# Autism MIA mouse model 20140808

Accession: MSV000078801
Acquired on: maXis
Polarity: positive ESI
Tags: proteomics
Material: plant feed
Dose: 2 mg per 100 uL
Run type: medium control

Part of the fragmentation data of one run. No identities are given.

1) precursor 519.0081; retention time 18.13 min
| m/z | Intensität [%] |
| --- | --- |
| 223.0721 | 47 |
| 329.0627 | 33 |
| 356.8477 | 32 |
| 371.8583 | 37 |
| 410.6853 | 35 |
| 415.8567 | 34 |
| 431.0280 | 38 |
| 453.9832 | 38 |
| 459.0999 | 35 |
| 473.0849 | 32 |
| 478.3296 | 36 |
| 479.8141 | 40 |
| 480.4940 | 33 |
| 489.4819 | 45 |
| 491.8522 | 44 |
| 498.1911 | 34 |
| 498.4909 | 66 |
| 498.9987 | 39 |
| 503.4904 | 47 |
| 507.4909 | 100 |
| 508.0035 | 39 |
| 511.7851 | 40 |

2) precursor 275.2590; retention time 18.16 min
| m/z | Intensität [%] |
| --- | --- |
| 113.9784 | 10 |
| 149.0925 | 10 |
| 153.0282 | 14 |
| 158.9299 | 19 |
| 170.9650 | 10 |
| 198.9587 | 17 |
| 212.9222 | 16 |
| 216.9397 | 59 |
| 230.9308 | 18 |
| 232.9247 | 10 |
| 233.0648 | 11 |
| 234.9504 | 100 |
| 235.9526 | 14 |
| 236.9404 | 11 |
| 250.1021 | 11 |
| 252.9616 | 18 |
| 257.2517 | 11 |
| 257.9628 | 16 |
| 258.0051 | 12 |
| 258.9799 | 11 |
| 266.9499 | 14 |
| 270.9096 | 11 |

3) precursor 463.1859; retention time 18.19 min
| m/z | Intensität [%] |
| --- | --- |
| 142.9545 | 26 |
| 182.0589 | 28 |
| 232.8525 | 31 |
| 245.8739 | 28 |
| 319.2479 | 31 |
| 350.4187 | 31 |
| 355.8494 | 35 |
| 356.8819 | 31 |
| 365.2492 | 37 |
| 386.8974 | 25 |
| 404.8220 | 46 |
| 411.1655 | 32 |
| 411.6939 | 26 |
| 412.1972 | 27 |
| 417.1072 | 29 |
| 419.1733 | 35 |
| 424.8568 | 26 |
| 428.8596 | 49 |
| 438.1976 | 28 |
| 440.4821 | 33 |
| 455.3068 | 29 |
| 463.1807 | 100 |

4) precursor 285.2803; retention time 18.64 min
| m/z | Intensität [%] |
| --- | --- |
| 79.0688 | 30 |
| 119.0512 | 28 |
| 130.9401 | 31 |
| 139.1139 | 26 |
| 196.9479 | 31 |
| 204.8893 | 27 |
| 206.8871 | 53 |
| 215.8840 | 32 |
| 226.9297 | 27 |
| 233.9676 | 28 |
| 237.0803 | 33 |
| 243.9967 | 27 |
| 244.9305 | 75 |
| 248.9365 | 30 |
| 253.9090 | 32 |
| 260.9262 | 62 |
| 262.9305 | 32 |
| 265.0685 | 27 |
| 269.9207 | 100 |
| 270.9194 | 47 |
| 271.9418 | 28 |
| 285.2767 | 64 |

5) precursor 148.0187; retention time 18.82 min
| m/z | Intensität [%] |
| --- | --- |
| 123.0780 | 8 |
| 123.9755 | 31 |
| 130.0078 | 100 |
| 134.9789 | 28 |
| 135.0043 | 47 |
| 136.9758 | 36 |
| 142.9832 | 44 |
| 143.9695 | 33 |
| 144.0650 | 13 |
| 148.0201 | 64 |

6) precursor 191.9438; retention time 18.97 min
| m/z | Intensität [%] |
| --- | --- |
| 94.0839 | 37 |
| 105.0387 | 33 |
| 123.0205 | 24 |
| 130.9606 | 32 |
| 134.9418 | 100 |
| 136.9919 | 33 |
| 139.0201 | 38 |
| 139.9762 | 26 |
| 145.9713 | 27 |
| 152.9540 | 35 |
| 157.0450 | 29 |
| 158.0461 | 35 |
| 162.0594 | 30 |
| 167.0473 | 29 |
| 173.0383 | 29 |
| 174.9807 | 42 |
| 176.1129 | 35 |
| 179.0975 | 29 |
| 179.9983 | 48 |
| 182.9348 | 43 |
| 186.9600 | 38 |
| 191.9419 | 32 |

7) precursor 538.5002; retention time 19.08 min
| m/z | Intensität [%] |
| --- | --- |
| 154.1301 | 25 |
| 166.0309 | 25 |
| 187.1692 | 23 |
| 256.9744 | 25 |
| 285.2803 | 24 |
| 378.3224 | 28 |
| 380.1312 | 38 |
| 418.8029 | 24 |
| 437.8438 | 28 |
| 442.4798 | 31 |
| 450.0426 | 24 |
| 458.9427 | 25 |
| 476.3095 | 32 |
| 489.0909 | 31 |
| 489.4957 | 26 |
| 498.4850 | 65 |
| 507.4922 | 100 |
| 508.5242 | 26 |
| 510.1626 | 28 |
| 510.5086 | 29 |
| 518.9959 | 27 |
| 519.4952 | 27 |

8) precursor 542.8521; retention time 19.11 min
| m/z | Intensität [%] |
| --- | --- |
| 95.0123 | 25 |
| 286.2452 | 24 |
| 299.2613 | 23 |
| 360.8910 | 26 |
| 393.8084 | 25 |
| 408.3593 | 24 |
| 428.8488 | 36 |
| 437.8521 | 29 |
| 445.8373 | 25 |
| 446.8699 | 54 |
| 449.8781 | 26 |
| 454.9207 | 24 |
| 459.0109 | 27 |
| 464.8843 | 43 |
| 465.8627 | 24 |
| 480.4768 | 57 |
| 480.5424 | 25 |
| 498.4970 | 100 |
| 498.9992 | 27 |
| 507.4940 | 93 |
| 509.0042 | 29 |
| 529.5071 | 24 |

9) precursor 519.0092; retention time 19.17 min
| m/z | Intensität [%] |
| --- | --- |
| 158.9804 | 42 |
| 275.8726 | 35 |
| 393.0441 | 38 |
| 412.8535 | 36 |
| 423.8698 | 37 |
| 438.9895 | 35 |
| 440.8334 | 37 |
| 444.8095 | 36 |
| 445.9974 | 42 |
| 451.9988 | 61 |
| 458.8026 | 42 |
| 460.3760 | 34 |
| 479.4057 | 47 |
| 489.4772 | 43 |
| 491.4387 | 38 |
| 498.4888 | 72 |
| 498.9940 | 100 |
| 500.2343 | 38 |
| 506.5219 | 38 |
| 507.5014 | 54 |
| 507.9857 | 36 |
| 509.1753 | 36 |

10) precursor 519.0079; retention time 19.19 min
| m/z | Intensität [%] |
| --- | --- |
| 151.0149 | 32 |
| 227.1966 | 33 |
| 248.0619 | 34 |
| 271.0407 | 38 |
| 307.0773 | 33 |
| 325.9819 | 33 |
| 386.0522 | 32 |
| 429.2424 | 39 |
| 442.8899 | 39 |
| 449.1865 | 33 |
| 452.8063 | 33 |
| 460.7169 | 46 |
| 474.1676 | 35 |
| 485.8545 | 47 |
| 489.4897 | 100 |
| 491.1812 | 46 |
| 491.4646 | 36 |
| 498.4932 | 85 |
| 507.4991 | 57 |
| 508.2355 | 59 |
| 509.2472 | 34 |
| 513.3121 | 33 |

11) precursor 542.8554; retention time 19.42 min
| m/z | Intensität [%] |
| --- | --- |
| 283.8983 | 25 |
| 374.8290 | 53 |
| 390.8509 | 30 |
| 401.0935 | 31 |
| 431.4752 | 35 |
| 443.9333 | 29 |
| 445.6783 | 37 |
| 451.4832 | 26 |
| 477.0918 | 35 |
| 479.1228 | 28 |
| 480.4878 | 34 |
| 480.5823 | 35 |
| 498.4866 | 100 |
| 498.5632 | 26 |
| 498.6032 | 26 |
| 498.9912 | 57 |
| 501.9976 | 28 |
| 502.8580 | 33 |
| 507.5007 | 76 |
| 507.9983 | 42 |
| 508.4935 | 31 |
| 516.4901 | 28 |

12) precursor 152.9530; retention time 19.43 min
| m/z | Intensität [%] |
| --- | --- |
| 93.9259 | 49 |
| 111.0272 | 56 |
| 118.9212 | 38 |
| 120.0474 | 43 |
| 128.0523 | 46 |
| 134.9403 | 73 |
| 136.0207 | 15 |
| 136.9385 | 60 |
| 145.1053 | 39 |
| 152.9502 | 100 |

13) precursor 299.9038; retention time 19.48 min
| m/z | Intensität [%] |
| --- | --- |
| 113.0990 | 35 |
| 176.8900 | 29 |
| 177.1123 | 29 |
| 212.9201 | 64 |
| 214.9227 | 31 |
| 225.0911 | 34 |
| 232.9559 | 27 |
| 239.2330 | 29 |
| 248.9432 | 39 |
| 249.9326 | 24 |
| 255.9744 | 23 |
| 257.2455 | 100 |
| 258.2463 | 32 |
| 261.9174 | 35 |
| 263.9529 | 37 |
| 264.9070 | 34 |
| 275.0505 | 29 |
| 275.2661 | 37 |
| 276.2592 | 25 |
| 284.2233 | 26 |
| 287.0200 | 25 |
| 294.3649 | 25 |

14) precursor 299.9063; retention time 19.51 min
| m/z | Intensität [%] |
| --- | --- |
| 109.0991 | 56 |
| 123.1177 | 38 |
| 182.9942 | 42 |
| 212.9223 | 45 |
| 213.0402 | 36 |
| 213.9207 | 36 |
| 216.9744 | 38 |
| 229.9632 | 41 |
| 230.9274 | 52 |
| 233.0591 | 44 |
| 239.2471 | 45 |
| 242.0901 | 43 |
| 250.9429 | 47 |
| 257.2542 | 100 |
| 258.9321 | 46 |
| 261.0718 | 40 |
| 267.9163 | 49 |
| 267.9391 | 37 |
| 279.1160 | 43 |
| 280.8666 | 40 |
| 281.8942 | 41 |
| 288.9201 | 43 |

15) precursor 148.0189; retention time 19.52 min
| m/z | Intensität [%] |
| --- | --- |
| 64.9761 | 66 |
| 103.9509 | 46 |
| 121.0431 | 41 |
| 123.9687 | 57 |
| 128.0184 | 47 |
| 130.0075 | 100 |
| 130.0699 | 10 |
| 133.9593 | 33 |
| 133.9797 | 48 |
| 134.0791 | 52 |
| 137.0572 | 58 |
| 145.8320 | 45 |
| 146.1180 | 52 |
| 148.0150 | 42 |

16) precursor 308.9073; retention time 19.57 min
| m/z | Intensität [%] |
| --- | --- |
| 158.9703 | 25 |
| 160.9740 | 40 |
| 161.0030 | 28 |
| 162.9725 | 30 |
| 179.0871 | 26 |
| 202.9526 | 27 |
| 222.9121 | 27 |
| 229.8758 | 27 |
| 230.9325 | 25 |
| 240.9341 | 31 |
| 252.1733 | 30 |
| 268.9233 | 25 |
| 269.9171 | 25 |
| 273.9302 | 23 |
| 275.0406 | 38 |
| 276.9108 | 27 |
| 277.0346 | 100 |
| 280.0840 | 38 |
| 286.9253 | 24 |
| 288.8898 | 29 |
| 290.8993 | 48 |
| 298.9244 | 31 |

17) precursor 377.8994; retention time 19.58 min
| m/z | Intensität [%] |
| --- | --- |
| 222.9092 | 38 |
| 258.9296 | 42 |
| 280.9101 | 43 |
| 290.9013 | 79 |
| 295.1913 | 38 |
| 299.1893 | 44 |
| 311.3760 | 49 |
| 320.8831 | 44 |
| 321.3805 | 47 |
| 322.9083 | 100 |
| 329.7745 | 50 |
| 331.2317 | 43 |
| 333.9012 | 41 |
| 334.2248 | 54 |
| 336.8844 | 40 |
| 339.3971 | 43 |
| 349.8608 | 43 |
| 353.9037 | 40 |
| 364.3872 | 48 |
| 366.8669 | 50 |
| 368.8887 | 44 |
| 370.2882 | 52 |

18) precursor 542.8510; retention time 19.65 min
| m/z | Intensität [%] |
| --- | --- |
| 355.3207 | 21 |
| 360.3850 | 24 |
| 370.8738 | 25 |
| 384.1633 | 21 |
| 436.0769 | 21 |
| 444.8385 | 21 |
| 447.4894 | 25 |
| 454.0093 | 24 |
| 458.4785 | 21 |
| 464.8763 | 32 |
| 470.8301 | 21 |
| 475.6501 | 28 |
| 480.9878 | 21 |
| 489.4933 | 26 |
| 496.2915 | 21 |
| 498.4908 | 81 |
| 498.9980 | 33 |
| 507.2950 | 28 |
| 507.4952 | 100 |
| 507.9943 | 29 |
| 510.0014 | 75 |
| 519.0078 | 38 |

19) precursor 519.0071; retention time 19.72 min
| m/z | Intensität [%] |
| --- | --- |
| 146.0266 | 54 |
| 185.1285 | 36 |
| 249.0809 | 41 |
| 279.0494 | 50 |
| 357.1261 | 38 |
| 375.3185 | 44 |
| 387.0024 | 42 |
| 394.1642 | 41 |
| 444.9809 | 39 |
| 447.8427 | 43 |
| 452.8189 | 53 |
| 454.8024 | 37 |
| 471.0586 | 35 |
| 480.4987 | 50 |
| 482.9827 | 50 |
| 486.4025 | 36 |
| 489.4999 | 40 |
| 493.7777 | 54 |
| 497.1468 | 36 |
| 498.4929 | 100 |
| 508.2415 | 43 |
| 508.5016 | 42 |

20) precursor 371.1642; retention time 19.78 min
| m/z | Intensität [%] |
| --- | --- |
| 139.1445 | 38 |
| 279.8874 | 40 |
| 290.9236 | 37 |
| 291.8651 | 38 |
| 295.2219 | 44 |
| 302.8676 | 40 |
| 303.8618 | 55 |
| 303.9693 | 44 |
| 305.1912 | 49 |
| 318.8558 | 43 |
| 322.9045 | 54 |
| 329.8898 | 48 |
| 330.8442 | 43 |
| 336.8711 | 50 |
| 337.2227 | 44 |
| 338.8767 | 37 |
| 339.8696 | 49 |
| 342.8887 | 54 |
| 349.0165 | 47 |
| 354.8851 | 100 |
| 354.9308 | 38 |
| 369.2438 | 45 |

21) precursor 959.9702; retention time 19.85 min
| m/z | Intensität [%] |
| --- | --- |
| 111.0501 | 10 |
| 330.1713 | 14 |
| 365.0930 | 10 |
| 426.3417 | 8 |
| 442.4835 | 12 |
| 454.0044 | 12 |
| 489.4863 | 12 |
| 509.3403 | 7 |
| 606.3778 | 9 |
| 609.2610 | 12 |
| 646.7286 | 9 |
| 749.9382 | 9 |
| 776.6595 | 9 |
| 777.3137 | 19 |
| 786.1835 | 7 |
| 842.4210 | 11 |
| 844.5987 | 9 |
| 905.5858 | 10 |
| 924.8159 | 11 |
| 926.1168 | 12 |
| 927.4611 | 9 |
| 959.9686 | 100 |

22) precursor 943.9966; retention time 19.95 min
| m/z | Intensität [%] |
| --- | --- |
| 361.1408 | 11 |
| 395.1604 | 9 |
| 427.2671 | 5 |
| 457.3637 | 11 |
| 528.9905 | 11 |
| 579.9466 | 16 |
| 591.7797 | 12 |
| 658.6455 | 7 |
| 659.6719 | 15 |
| 680.3936 | 8 |
| 706.7396 | 15 |
| 740.4328 | 12 |
| 766.7709 | 9 |
| 784.4629 | 7 |
| 795.2849 | 5 |
| 815.2760 | 6 |
| 839.0778 | 14 |
| 887.9458 | 5 |
| 926.6030 | 6 |
| 929.4811 | 8 |
| 930.2695 | 3 |
| 943.9940 | 100 |

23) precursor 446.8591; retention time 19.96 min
| m/z | Intensität [%] |
| --- | --- |
| 218.1627 | 50 |
| 221.0364 | 42 |
| 248.8647 | 54 |
| 255.9204 | 50 |
| 272.9008 | 45 |
| 342.8723 | 100 |
| 360.3852 | 65 |
| 368.8926 | 47 |
| 369.1715 | 46 |
| 377.8973 | 55 |
| 381.8592 | 45 |
| 383.1428 | 58 |
| 399.3824 | 43 |
| 403.1913 | 42 |
| 407.0023 | 47 |
| 407.8213 | 42 |
| 411.0005 | 52 |
| 413.1514 | 49 |
| 419.1803 | 91 |
| 420.1720 | 53 |
| 435.2137 | 50 |
| 445.2962 | 56 |

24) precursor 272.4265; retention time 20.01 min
| m/z | Intensität [%] |
| --- | --- |
| 81.8717 | 55 |
| 135.1197 | 38 |
| 148.9978 | 40 |
| 154.0509 | 42 |
| 190.9485 | 36 |
| 191.1299 | 47 |
| 193.9477 | 46 |
| 216.9377 | 44 |
| 221.9240 | 36 |
| 228.9386 | 36 |
| 233.1195 | 37 |
| 233.8915 | 68 |
| 234.9509 | 100 |
| 240.9369 | 38 |
| 244.9483 | 38 |
| 252.1129 | 43 |
| 257.9638 | 43 |
| 260.9216 | 46 |
| 261.0780 | 47 |
| 261.9142 | 36 |
| 263.0098 | 37 |
| 264.1462 | 36 |

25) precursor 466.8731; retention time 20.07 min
| m/z | Intensität [%] |
| --- | --- |
| 117.0716 | 41 |
| 147.0426 | 35 |
| 316.8392 | 36 |
| 317.0764 | 39 |
| 352.8651 | 34 |
| 361.8699 | 36 |
| 362.9263 | 35 |
| 365.0817 | 45 |
| 365.1409 | 40 |
| 368.8842 | 79 |
| 376.3400 | 40 |
| 410.8370 | 50 |
| 420.1753 | 100 |
| 424.1749 | 34 |
| 426.8388 | 43 |
| 429.8644 | 45 |
| 436.1885 | 33 |
| 437.1805 | 65 |
| 442.1900 | 40 |
| 446.8748 | 38 |
| 446.9673 | 36 |
| 458.1841 | 34 |

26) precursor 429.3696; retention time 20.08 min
| m/z | Intensität [%] |
| --- | --- |
| 119.0881 | 48 |
| 185.1148 | 51 |
| 247.1728 | 48 |
| 253.9098 | 55 |
| 257.2516 | 68 |
| 280.9329 | 62 |
| 317.3350 | 48 |
| 331.8902 | 56 |
| 336.9130 | 47 |
| 342.8790 | 64 |
| 350.8653 | 80 |
| 355.8641 | 49 |
| 364.9069 | 81 |
| 368.8804 | 65 |
| 383.2433 | 51 |
| 396.8259 | 52 |
| 402.8312 | 46 |
| 410.7095 | 49 |
| 411.3570 | 78 |
| 417.0013 | 54 |
| 427.3832 | 49 |
| 429.3759 | 100 |

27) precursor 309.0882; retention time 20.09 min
| m/z | Intensität [%] |
| --- | --- |
| 155.0028 | 43 |
| 162.9748 | 42 |
| 164.0277 | 38 |
| 185.8978 | 44 |
| 196.0669 | 41 |
| 198.9179 | 38 |
| 217.0797 | 44 |
| 227.9346 | 41 |
| 237.1668 | 39 |
| 239.9438 | 41 |
| 256.9041 | 38 |
| 258.9261 | 53 |
| 260.9206 | 42 |
| 263.0788 | 89 |
| 269.9219 | 45 |
| 276.9084 | 39 |
| 277.0395 | 40 |
| 281.1073 | 41 |
| 289.9010 | 38 |
| 294.9231 | 38 |
| 299.9030 | 38 |
| 309.0862 | 100 |

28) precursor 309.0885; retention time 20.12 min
| m/z | Intensität [%] |
| --- | --- |
| 113.9699 | 32 |
| 119.9754 | 37 |
| 160.9725 | 35 |
| 186.9460 | 29 |
| 205.0764 | 34 |
| 206.0811 | 47 |
| 207.0861 | 29 |
| 238.9252 | 29 |
| 245.9830 | 32 |
| 249.2347 | 31 |
| 251.9140 | 32 |
| 261.9143 | 31 |
| 263.0842 | 40 |
| 263.1163 | 33 |
| 264.9131 | 39 |
| 268.9099 | 36 |
| 275.9052 | 29 |
| 275.9515 | 31 |
| 277.1654 | 30 |
| 277.9242 | 29 |
| 278.9065 | 31 |
| 309.0861 | 100 |

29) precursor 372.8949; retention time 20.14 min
| m/z | Intensität [%] |
| --- | --- |
| 157.1148 | 26 |
| 249.9353 | 27 |
| 255.8881 | 31 |
| 280.9129 | 27 |
| 282.9066 | 27 |
| 292.1812 | 30 |
| 302.8328 | 36 |
| 309.9032 | 29 |
| 310.1308 | 31 |
| 324.8577 | 29 |
| 331.9627 | 28 |
| 334.8863 | 31 |
| 334.9337 | 36 |
| 336.8766 | 46 |
| 338.8739 | 36 |
| 346.3571 | 34 |
| 354.8874 | 100 |
| 356.0368 | 28 |
| 356.2883 | 27 |
| 360.3770 | 31 |
| 371.1595 | 44 |
| 372.8959 | 98 |

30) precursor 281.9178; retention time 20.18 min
| m/z | Intensität [%] |
| --- | --- |
| 55.0493 | 30 |
| 79.8791 | 30 |
| 120.9336 | 30 |
| 176.9665 | 27 |
| 185.8842 | 27 |
| 193.9421 | 34 |
| 198.9403 | 28 |
| 200.8778 | 28 |
| 202.9523 | 27 |
| 203.9594 | 37 |
| 207.8895 | 31 |
| 217.9332 | 27 |
| 231.9973 | 28 |
| 234.9602 | 28 |
| 238.0528 | 29 |
| 243.1958 | 35 |
| 248.9396 | 35 |
| 251.9082 | 34 |
| 260.9086 | 100 |
| 267.9160 | 30 |
| 269.9159 | 42 |
| 278.9297 | 33 |

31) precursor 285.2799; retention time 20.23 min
| m/z | Intensität [%] |
| --- | --- |
| 91.0529 | 27 |
| 135.1245 | 27 |
| 189.8974 | 26 |
| 196.8867 | 28 |
| 223.9109 | 30 |
| 234.0225 | 39 |
| 240.8938 | 26 |
| 242.8953 | 27 |
| 243.9006 | 29 |
| 247.0785 | 27 |
| 247.2387 | 33 |
| 251.9075 | 32 |
| 261.9144 | 49 |
| 262.9138 | 33 |
| 262.9528 | 30 |
| 265.0687 | 28 |
| 267.9064 | 29 |
| 269.9165 | 100 |
| 270.9131 | 28 |
| 271.9814 | 30 |
| 278.9199 | 28 |
| 285.2786 | 83 |

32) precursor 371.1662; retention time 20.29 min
| m/z | Intensität [%] |
| --- | --- |
| 119.0903 | 34 |
| 162.1430 | 33 |
| 221.1366 | 37 |
| 243.2114 | 31 |
| 245.9209 | 31 |
| 248.9459 | 32 |
| 266.8947 | 33 |
| 279.9737 | 36 |
| 280.9130 | 42 |
| 288.8893 | 36 |
| 303.8304 | 31 |
| 320.8722 | 47 |
| 321.1162 | 32 |
| 326.9915 | 40 |
| 348.8677 | 32 |
| 349.8752 | 36 |
| 354.8890 | 32 |
| 355.0318 | 33 |
| 360.2261 | 35 |
| 363.9275 | 32 |
| 369.1633 | 41 |
| 371.1680 | 100 |

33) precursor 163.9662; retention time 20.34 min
| m/z | Intensität [%] |
| --- | --- |
| 96.9276 | 44 |
| 106.9656 | 34 |
| 115.9703 | 40 |
| 116.9319 | 38 |
| 119.0448 | 44 |
| 124.9361 | 37 |
| 124.9962 | 43 |
| 128.0477 | 45 |
| 131.0540 | 35 |
| 133.9813 | 100 |
| 134.9395 | 35 |
| 138.0766 | 38 |
| 138.1000 | 36 |
| 140.0539 | 67 |
| 142.9862 | 73 |
| 145.9570 | 48 |
| 147.9896 | 38 |
| 149.0683 | 34 |
| 152.9482 | 54 |
| 154.9592 | 43 |
| 161.9734 | 36 |
| 163.9641 | 38 |

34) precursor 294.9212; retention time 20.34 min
| m/z | Intensität [%] |
| --- | --- |
| 98.9688 | 44 |
| 148.9760 | 51 |
| 159.1357 | 37 |
| 174.9930 | 40 |
| 186.9218 | 41 |
| 192.0826 | 42 |
| 214.9144 | 100 |
| 216.9494 | 32 |
| 229.0711 | 35 |
| 230.9262 | 35 |
| 233.8977 | 40 |
| 234.9506 | 35 |
| 235.0215 | 40 |
| 241.1593 | 44 |
| 243.0719 | 47 |
| 257.2480 | 33 |
| 269.9106 | 35 |
| 269.9351 | 43 |
| 275.9879 | 33 |
| 280.8864 | 42 |
| 283.9247 | 37 |
| 293.2123 | 35 |

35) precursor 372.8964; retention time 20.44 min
| m/z | Intensität [%] |
| --- | --- |
| 133.0997 | 40 |
| 202.0663 | 38 |
| 218.9003 | 54 |
| 285.1490 | 39 |
| 292.9261 | 44 |
| 300.9907 | 50 |
| 301.1012 | 47 |
| 307.2025 | 50 |
| 316.2164 | 42 |
| 320.8524 | 38 |
| 327.2145 | 43 |
| 329.9256 | 56 |
| 336.8730 | 39 |
| 337.8812 | 45 |
| 337.9836 | 48 |
| 343.3801 | 41 |
| 353.9419 | 50 |
| 354.4286 | 43 |
| 354.8830 | 100 |
| 355.8835 | 62 |
| 360.9398 | 59 |
| 371.1608 | 58 |

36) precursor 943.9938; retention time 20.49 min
| m/z | Intensität [%] |
| --- | --- |
| 207.0704 | 25 |
| 671.3081 | 19 |
| 675.4991 | 10 |
| 699.7662 | 9 |
| 757.7974 | 9 |
| 766.6602 | 3 |
| 774.6165 | 3 |
| 781.0456 | 13 |
| 783.1314 | 19 |
| 799.6652 | 21 |
| 838.6163 | 16 |
| 842.1161 | 6 |
| 843.8254 | 10 |
| 844.0276 | 14 |
| 862.5845 | 14 |
| 878.9298 | 8 |
| 901.9515 | 10 |
| 917.4104 | 9 |
| 926.0696 | 6 |
| 933.2680 | 8 |
| 943.9827 | 100 |

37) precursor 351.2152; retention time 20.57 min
| m/z | Intensität [%] |
| --- | --- |
| 100.0084 | 22 |
| 109.0971 | 24 |
| 151.1128 | 23 |
| 224.8613 | 17 |
| 231.9279 | 21 |
| 233.9009 | 20 |
| 260.9208 | 18 |
| 268.8645 | 19 |
| 272.8678 | 21 |
| 291.8926 | 19 |
| 295.0956 | 21 |
| 301.9131 | 19 |
| 308.3754 | 18 |
| 312.9291 | 18 |
| 317.0450 | 20 |
| 317.8849 | 23 |
| 329.8913 | 33 |
| 330.3923 | 19 |
| 336.8734 | 21 |
| 337.8817 | 22 |
| 340.3796 | 18 |
| 351.2137 | 100 |

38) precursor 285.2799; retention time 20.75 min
| m/z | Intensität [%] |
| --- | --- |
| 155.9380 | 28 |
| 178.1222 | 22 |
| 187.1666 | 22 |
| 193.7846 | 23 |
| 195.1742 | 22 |
| 200.0981 | 22 |
| 221.9282 | 31 |
| 225.0583 | 26 |
| 229.0473 | 23 |
| 231.1472 | 31 |
| 235.1254 | 24 |
| 244.9365 | 78 |
| 250.9251 | 28 |
| 260.9076 | 26 |
| 260.9627 | 24 |
| 262.9135 | 22 |
| 268.9364 | 30 |
| 269.9197 | 23 |
| 270.9146 | 26 |
| 278.9217 | 25 |
| 283.2585 | 22 |
| 285.2777 | 100 |

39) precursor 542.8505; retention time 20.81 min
| m/z | Intensität [%] |
| --- | --- |
| 236.9556 | 35 |
| 257.2136 | 29 |
| 280.9065 | 39 |
| 348.2069 | 31 |
| 379.2979 | 35 |
| 403.8222 | 37 |
| 419.8252 | 28 |
| 451.4826 | 30 |
| 464.8734 | 39 |
| 469.1483 | 29 |
| 477.3127 | 30 |
| 489.4787 | 31 |
| 496.9606 | 34 |
| 497.1513 | 48 |
| 498.4872 | 100 |
| 500.1270 | 32 |
| 500.8078 | 33 |
| 507.4946 | 81 |
| 508.0130 | 37 |
| 510.1895 | 46 |
| 516.5033 | 33 |
| 537.1594 | 28 |

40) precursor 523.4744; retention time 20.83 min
| m/z | Intensität [%] |
| --- | --- |
| 97.0333 | 45 |
| 177.0539 | 53 |
| 188.9803 | 44 |
| 197.1825 | 44 |
| 285.2735 | 52 |
| 358.0739 | 72 |
| 381.8548 | 46 |
| 402.3286 | 48 |
| 422.8134 | 47 |
| 433.9196 | 53 |
| 448.3311 | 44 |
| 456.8274 | 45 |
| 457.3334 | 44 |
| 461.8061 | 49 |
| 468.7777 | 63 |
| 468.8122 | 47 |
| 498.4939 | 100 |
| 498.6516 | 52 |
| 500.1714 | 43 |
| 507.5025 | 100 |
| 508.0039 | 55 |
| 509.9424 | 55 |

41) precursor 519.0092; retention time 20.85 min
| m/z | Intensität [%] |
| --- | --- |
| 223.1317 | 54 |
| 257.2455 | 53 |
| 321.9651 | 62 |
| 342.8424 | 48 |
| 355.0394 | 51 |
| 387.2098 | 48 |
| 387.4447 | 73 |
| 397.8531 | 53 |
| 430.1246 | 74 |
| 441.9778 | 44 |
| 445.0103 | 49 |
| 449.8274 | 46 |
| 458.7722 | 53 |
| 461.3959 | 48 |
| 475.4633 | 57 |
| 489.9909 | 65 |
| 495.1974 | 43 |
| 498.4930 | 60 |
| 498.9978 | 100 |
| 502.0860 | 45 |
| 507.5013 | 67 |
| 509.9738 | 67 |

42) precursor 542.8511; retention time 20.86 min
| m/z | Intensität [%] |
| --- | --- |
| 282.3317 | 30 |
| 282.9068 | 30 |
| 320.8740 | 30 |
| 332.8659 | 30 |
| 381.2177 | 30 |
| 405.1531 | 29 |
| 431.1152 | 30 |
| 432.8017 | 33 |
| 447.8512 | 28 |
| 447.8848 | 32 |
| 453.7845 | 33 |
| 472.5318 | 29 |
| 480.4869 | 32 |
| 482.8980 | 29 |
| 498.4909 | 82 |
| 501.4890 | 30 |
| 507.4996 | 100 |
| 508.5175 | 34 |
| 509.9962 | 56 |
| 516.0239 | 36 |
| 516.5056 | 31 |
| 533.8179 | 40 |

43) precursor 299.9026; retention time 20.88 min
| m/z | Intensität [%] |
| --- | --- |
| 116.0004 | 53 |
| 158.9268 | 70 |
| 160.9272 | 48 |
| 178.9992 | 40 |
| 185.1042 | 37 |
| 194.9102 | 38 |
| 212.1354 | 47 |
| 214.9547 | 45 |
| 216.8894 | 42 |
| 225.0015 | 39 |
| 231.8915 | 43 |
| 248.9392 | 39 |
| 252.9286 | 42 |
| 257.2461 | 100 |
| 257.2775 | 38 |
| 258.2482 | 39 |
| 274.9383 | 49 |
| 275.1857 | 43 |
| 281.8574 | 44 |
| 281.9209 | 53 |
| 282.1112 | 42 |
| 292.9673 | 38 |

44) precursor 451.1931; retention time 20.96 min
| m/z | Intensität [%] |
| --- | --- |
| 291.0472 | 35 |
| 292.8586 | 35 |
| 309.1094 | 39 |
| 311.8746 | 36 |
| 319.9024 | 41 |
| 351.1294 | 42 |
| 354.9498 | 36 |
| 358.3680 | 46 |
| 359.2684 | 49 |
| 361.8252 | 38 |
| 361.9727 | 45 |
| 375.8894 | 42 |
| 389.0675 | 41 |
| 399.9867 | 42 |
| 410.1657 | 38 |
| 417.0142 | 41 |
| 423.1701 | 100 |
| 430.8802 | 56 |
| 432.7111 | 42 |
| 433.0256 | 37 |
| 433.8679 | 42 |
| 441.1871 | 42 |

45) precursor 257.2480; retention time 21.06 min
| m/z | Intensität [%] |
| --- | --- |
| 103.0708 | 38 |
| 124.9740 | 39 |
| 125.9833 | 44 |
| 133.9755 | 41 |
| 140.9191 | 50 |
| 145.1172 | 40 |
| 154.9782 | 41 |
| 164.9461 | 38 |
| 170.9594 | 47 |
| 173.9369 | 45 |
| 184.9960 | 41 |
| 200.9485 | 42 |
| 213.9760 | 39 |
| 224.9657 | 48 |
| 230.9229 | 41 |
| 234.9481 | 100 |
| 236.9434 | 58 |
| 247.0824 | 44 |
| 250.9775 | 39 |
| 252.9517 | 67 |
| 254.9512 | 54 |
| 257.2448 | 47 |

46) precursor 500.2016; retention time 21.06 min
| m/z | Intensität [%] |
| --- | --- |
| 211.0938 | 78 |
| 299.9016 | 95 |
| 300.8772 | 78 |
| 311.2951 | 76 |
| 327.1537 | 76 |
| 330.3922 | 83 |
| 347.0962 | 71 |
| 372.3384 | 69 |
| 396.8065 | 73 |
| 403.1191 | 85 |
| 415.9667 | 83 |
| 416.8353 | 69 |
| 422.1391 | 93 |
| 426.1698 | 95 |
| 428.8140 | 80 |
| 444.7839 | 73 |
| 445.0650 | 71 |
| 445.5015 | 78 |
| 455.0099 | 100 |
| 470.0319 | 83 |
| 478.8915 | 71 |
| 489.7378 | 69 |

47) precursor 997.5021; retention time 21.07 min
| m/z | Intensität [%] |
| --- | --- |
| 191.0668 | 11 |
| 211.0620 | 20 |
| 266.0605 | 11 |
| 331.0975 | 11 |
| 488.2468 | 12 |
| 505.1034 | 8 |
| 523.1391 | 23 |
| 585.2028 | 10 |
| 719.3901 | 13 |
| 822.3611 | 9 |
| 823.1312 | 11 |
| 837.5683 | 17 |
| 842.1969 | 10 |
| 842.2892 | 13 |
| 925.7064 | 14 |
| 943.9987 | 11 |
| 944.0782 | 13 |
| 944.6222 | 11 |
| 961.2487 | 9 |
| 961.7482 | 9 |
| 977.2925 | 10 |
| 997.4879 | 100 |

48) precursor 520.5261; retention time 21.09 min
| m/z | Intensität [%] |
| --- | --- |
| 53.9657 | 53 |
| 97.0295 | 50 |
| 222.9982 | 61 |
| 365.3597 | 55 |
| 386.0251 | 56 |
| 395.8445 | 53 |
| 428.3694 | 71 |
| 439.0934 | 52 |
| 442.5260 | 54 |
| 460.8453 | 73 |
| 462.8157 | 52 |
| 480.8436 | 50 |
| 488.7217 | 54 |
| 489.2539 | 50 |
| 499.0038 | 61 |
| 504.1787 | 50 |
| 505.1843 | 100 |
| 505.8517 | 99 |
| 507.5005 | 94 |
| 508.0078 | 58 |
| 511.1877 | 52 |
| 511.9794 | 62 |

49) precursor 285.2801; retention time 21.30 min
| m/z | Intensität [%] |
| --- | --- |
| 46.9358 | 24 |
| 97.1000 | 24 |
| 103.0748 | 20 |
| 124.0087 | 21 |
| 143.8811 | 18 |
| 189.0925 | 20 |
| 196.8839 | 18 |
| 202.0553 | 20 |
| 211.2008 | 21 |
| 222.9140 | 20 |
| 228.8937 | 22 |
| 230.9294 | 20 |
| 234.9550 | 29 |
| 250.9145 | 22 |
| 252.9096 | 25 |
| 258.9551 | 18 |
| 261.9145 | 18 |
| 262.9165 | 38 |
| 263.0681 | 23 |
| 275.1164 | 19 |
| 280.9766 | 22 |
| 285.2804 | 100 |

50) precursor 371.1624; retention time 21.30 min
| m/z | Intensität [%] |
| --- | --- |
| 136.9897 | 30 |
| 137.0549 | 18 |
| 147.1127 | 19 |
| 191.1053 | 28 |
| 246.2172 | 21 |
| 262.8391 | 23 |
| 273.2622 | 18 |
| 278.8669 | 24 |
| 290.9012 | 20 |
| 297.6842 | 26 |
| 302.8850 | 18 |
| 313.3726 | 19 |
| 320.8777 | 20 |
| 329.0560 | 18 |
| 331.8581 | 25 |
| 337.8949 | 23 |
| 338.7157 | 18 |
| 340.3870 | 22 |
| 347.9325 | 23 |
| 354.8887 | 100 |
| 369.3548 | 21 |
| 371.1641 | 63 |

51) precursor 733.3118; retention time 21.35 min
| m/z | Intensität [%] |
| --- | --- |
| 109.0327 | 25 |
| 111.0459 | 38 |
| 147.0642 | 32 |
| 169.0660 | 28 |
| 187.0574 | 31 |
| 261.0264 | 29 |
| 436.0763 | 25 |
| 449.1523 | 28 |
| 488.2110 | 28 |
| 499.2550 | 30 |
| 579.2367 | 28 |
| 635.2375 | 31 |
| 642.7187 | 29 |
| 651.8422 | 27 |
| 658.2103 | 29 |
| 690.8495 | 30 |
| 694.2045 | 28 |
| 721.8184 | 29 |
| 730.2984 | 100 |
| 730.8072 | 32 |
| 731.3054 | 28 |
| 733.3118 | 44 |

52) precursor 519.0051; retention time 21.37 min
| m/z | Intensität [%] |
| --- | --- |
| 243.0441 | 43 |
| 339.0599 | 36 |
| 402.8038 | 47 |
| 404.3421 | 37 |
| 415.0100 | 38 |
| 415.8492 | 65 |
| 434.1685 | 55 |
| 437.9397 | 38 |
| 472.1214 | 38 |
| 473.8646 | 39 |
| 474.9477 | 41 |
| 490.3147 | 47 |
| 490.7464 | 42 |
| 498.4803 | 100 |
| 499.4914 | 44 |
| 503.0226 | 37 |
| 503.2367 | 37 |
| 507.2429 | 46 |
| 507.5003 | 53 |
| 507.5365 | 39 |
| 508.7846 | 44 |
| 509.9607 | 52 |

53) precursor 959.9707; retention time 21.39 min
| m/z | Intensität [%] |
| --- | --- |
| 129.0581 | 28 |
| 141.0255 | 19 |
| 166.0838 | 25 |
| 169.1336 | 31 |
| 177.0493 | 24 |
| 203.1453 | 20 |
| 209.8704 | 20 |
| 245.1853 | 22 |
| 257.1245 | 21 |
| 277.2087 | 27 |
| 331.2606 | 22 |
| 392.3345 | 23 |
| 421.3470 | 41 |
| 439.3508 | 29 |
| 440.4116 | 21 |
| 644.7435 | 19 |
| 737.1890 | 24 |
| 813.4539 | 23 |
| 822.8237 | 23 |
| 834.1417 | 21 |
| 846.4626 | 26 |
| 959.9698 | 100 |

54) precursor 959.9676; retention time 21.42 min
| m/z | Intensität [%] |
| --- | --- |
| 129.0488 | 19 |
| 139.0460 | 22 |
| 145.0502 | 26 |
| 189.1637 | 23 |
| 194.1169 | 24 |
| 200.7794 | 23 |
| 219.1685 | 23 |
| 411.4037 | 19 |
| 421.3427 | 19 |
| 438.3394 | 21 |
| 439.3654 | 26 |
| 441.3678 | 23 |
| 441.8025 | 23 |
| 457.3678 | 25 |
| 464.7046 | 25 |
| 576.2593 | 20 |
| 742.3658 | 20 |
| 840.6164 | 22 |
| 858.3607 | 25 |
| 888.5815 | 28 |
| 911.8948 | 24 |
| 959.9606 | 100 |

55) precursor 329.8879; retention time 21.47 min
| m/z | Intensität [%] |
| --- | --- |
| 109.0244 | 41 |
| 150.1120 | 100 |
| 212.9196 | 37 |
| 233.1562 | 36 |
| 241.9353 | 36 |
| 252.9855 | 47 |
| 259.9258 | 40 |
| 268.2810 | 39 |
| 268.9231 | 42 |
| 270.0757 | 37 |
| 270.9197 | 44 |
| 284.2030 | 47 |
| 287.0805 | 40 |
| 291.9129 | 50 |
| 295.0887 | 38 |
| 299.9005 | 42 |
| 312.9748 | 54 |
| 315.7395 | 48 |
| 317.0662 | 42 |
| 318.9496 | 46 |
| 321.0987 | 39 |
| 328.2086 | 49 |

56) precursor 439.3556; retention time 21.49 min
| m/z | Intensität [%] |
| --- | --- |
| 75.0500 | 32 |
| 191.1758 | 100 |
| 205.1955 | 32 |
| 224.0240 | 36 |
| 275.0142 | 38 |
| 295.3587 | 33 |
| 320.8991 | 44 |
| 341.8821 | 37 |
| 344.2693 | 34 |
| 349.9090 | 45 |
| 352.8992 | 32 |
| 360.8560 | 40 |
| 368.8771 | 34 |
| 371.3068 | 37 |
| 379.0115 | 58 |
| 381.0121 | 32 |
| 393.1478 | 34 |
| 403.3269 | 38 |
| 405.2144 | 37 |
| 407.1747 | 35 |
| 414.8935 | 39 |
| 420.2120 | 40 |

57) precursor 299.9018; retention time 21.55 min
| m/z | Intensität [%] |
| --- | --- |
| 110.9768 | 34 |
| 210.9348 | 34 |
| 214.9896 | 36 |
| 218.8971 | 32 |
| 225.0044 | 48 |
| 230.9289 | 52 |
| 232.9375 | 33 |
| 239.2349 | 32 |
| 240.2384 | 37 |
| 240.9092 | 42 |
| 252.9506 | 38 |
| 257.1019 | 32 |
| 257.2458 | 100 |
| 258.9262 | 32 |
| 260.9197 | 35 |
| 269.9253 | 44 |
| 272.9465 | 34 |
| 275.2812 | 34 |
| 276.2853 | 35 |
| 277.0827 | 40 |
| 280.8965 | 34 |
| 287.0568 | 32 |

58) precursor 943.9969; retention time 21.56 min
| m/z | Intensität [%] |
| --- | --- |
| 166.0822 | 27 |
| 242.1472 | 30 |
| 299.1649 | 28 |
| 313.2175 | 33 |
| 314.1396 | 31 |
| 317.0732 | 28 |
| 325.1852 | 25 |
| 328.1761 | 31 |
| 345.0778 | 26 |
| 357.1337 | 27 |
| 359.1776 | 27 |
| 365.1922 | 27 |
| 372.1618 | 26 |
| 392.1963 | 27 |
| 530.3399 | 30 |
| 658.8388 | 25 |
| 811.3557 | 25 |
| 842.0870 | 28 |
| 872.7609 | 27 |
| 901.3719 | 25 |
| 910.8555 | 26 |
| 943.9955 | 100 |

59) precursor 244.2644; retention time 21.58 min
| m/z | Intensität [%] |
| --- | --- |
| 155.9852 | 37 |
| 159.9699 | 26 |
| 176.9852 | 22 |
| 187.0849 | 33 |
| 189.1309 | 25 |
| 192.9437 | 25 |
| 193.9535 | 28 |
| 194.9075 | 31 |
| 198.1362 | 38 |
| 208.1652 | 28 |
| 212.9213 | 36 |
| 217.0741 | 25 |
| 219.1832 | 32 |
| 221.9214 | 30 |
| 222.0547 | 37 |
| 222.8943 | 32 |
| 226.1780 | 99 |
| 227.0019 | 32 |
| 230.9264 | 28 |
| 235.0034 | 30 |
| 239.9334 | 33 |
| 244.2654 | 100 |

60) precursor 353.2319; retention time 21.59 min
| m/z | Intensität [%] |
| --- | --- |
| 161.1292 | 19 |
| 212.9300 | 22 |
| 215.9035 | 21 |
| 230.9264 | 18 |
| 248.8960 | 17 |
| 250.9492 | 18 |
| 251.0028 | 18 |
| 254.8731 | 21 |
| 266.9601 | 19 |
| 269.9222 | 22 |
| 276.9240 | 19 |
| 278.8603 | 22 |
| 282.9070 | 31 |
| 289.9082 | 20 |
| 290.9107 | 21 |
| 312.3841 | 18 |
| 317.2399 | 17 |
| 317.9453 | 18 |
| 321.8905 | 25 |
| 329.8936 | 17 |
| 332.9605 | 20 |
| 353.2307 | 100 |
